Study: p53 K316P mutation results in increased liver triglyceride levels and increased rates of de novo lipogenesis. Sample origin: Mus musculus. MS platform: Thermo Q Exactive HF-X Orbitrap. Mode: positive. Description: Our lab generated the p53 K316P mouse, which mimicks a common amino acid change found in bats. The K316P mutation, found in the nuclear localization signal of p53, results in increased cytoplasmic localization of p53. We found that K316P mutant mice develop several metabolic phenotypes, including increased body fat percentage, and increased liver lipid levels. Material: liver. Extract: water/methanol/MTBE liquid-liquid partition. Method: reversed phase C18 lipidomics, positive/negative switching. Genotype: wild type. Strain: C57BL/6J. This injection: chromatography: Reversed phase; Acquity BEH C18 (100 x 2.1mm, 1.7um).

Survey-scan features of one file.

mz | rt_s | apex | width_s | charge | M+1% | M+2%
1601.2941 | 743 | 4.9e6 | 7 | - | - | -
204.0494 | 743 | 4.8e6 | 7 | - | - | -
1250.0103 | 743 | 4.7e6 | 7 | 1 | 69 | -
218.7009 | 743 | 4.1e6 | 8 | - | - | -
794.5811 | 743 | 3.4e6 | 8 | - | - | -
1603.3645 | 743 | 3.3e6 | 7 | - | - | -
1625.2984 | 743 | 3.1e6 | 5 | 1 | 106 | -
226.1202 | 743 | 2.6e6 | 9 | - | - | -
738.6182 | 743 | 2.5e6 | 5 | - | - | -
914.6197 | 743 | 2.4e6 | 11 | 1 | 88 | -
1622.2719 | 743 | 2.0e6 | 7 | - | - | -
1250.5074 | 744 | 3.2e6 | 5 | 2 | 102 | -
692.6567 | 744 | 2.9e6 | 13 | - | - | -
312.3627 | 744 | 1.1e6 | 53 | - | - | -
797.6446 | 746 | 2.1e7 | 5 | 1 | 56 | -
1459.2886 | 746 | 1.7e7 | 4 | 1 | 88 | 44
613.5716 | 746 | 1.5e7 | 5 | 1 | 43 | -
852.6485 | 746 | 8.1e6 | 9 | - | - | -
734.6285 | 746 | 6.5e6 | 12 | 1 | 54 | -
654.6150 | 746 | 5.8e6 | 9 | 1 | 58 | -
1184.8410 | 746 | 4.6e6 | 180 | - | - | -
760.6425 | 746 | 4.5e6 | 11 | - | - | -
802.6295 | 746 | 4.3e6 | 8 | 1 | 63 | -
711.6294 | 746 | 3.8e6 | 5 | - | - | -
218.6965 | 746 | 3.6e6 | 9 | - | - | -
435.3467 | 746 | 2.5e6 | 7 | - | - | -
574.5926 | 747 | 2.9e7 | 5 | 1 | 45 | -
660.5698 | 747 | 2.8e7 | 7 | 1 | 47 | 15
282.2792 | 747 | 2.8e7 | 7 | 1 | 18 | -
708.6135 | 747 | 1.9e7 | 12 | 1 | 49 | -
1270.2340 | 747 | 1.4e7 | 5 | 1 | 74 | -
819.6242 | 747 | 1.1e7 | 8 | 1 | 58 | -
709.7194 | 747 | 9.8e6 | 7 | 1 | 63 | -
340.3575 | 747 | 9.3e6 | 5 | - | - | -
723.7347 | 747 | 8.0e6 | 5 | 1 | 53 | -
252.2685 | 747 | 7.2e6 | 5 | - | - | -
835.6024 | 747 | 6.6e6 | 9 | 1 | 59 | -
661.6135 | 747 | 5.2e6 | 11 | 1 | 45 | -
1335.1770 | 747 | 3.8e6 | 5 | 1 | 82 | -
666.6489 | 747 | 3.7e6 | 5 | - | - | -
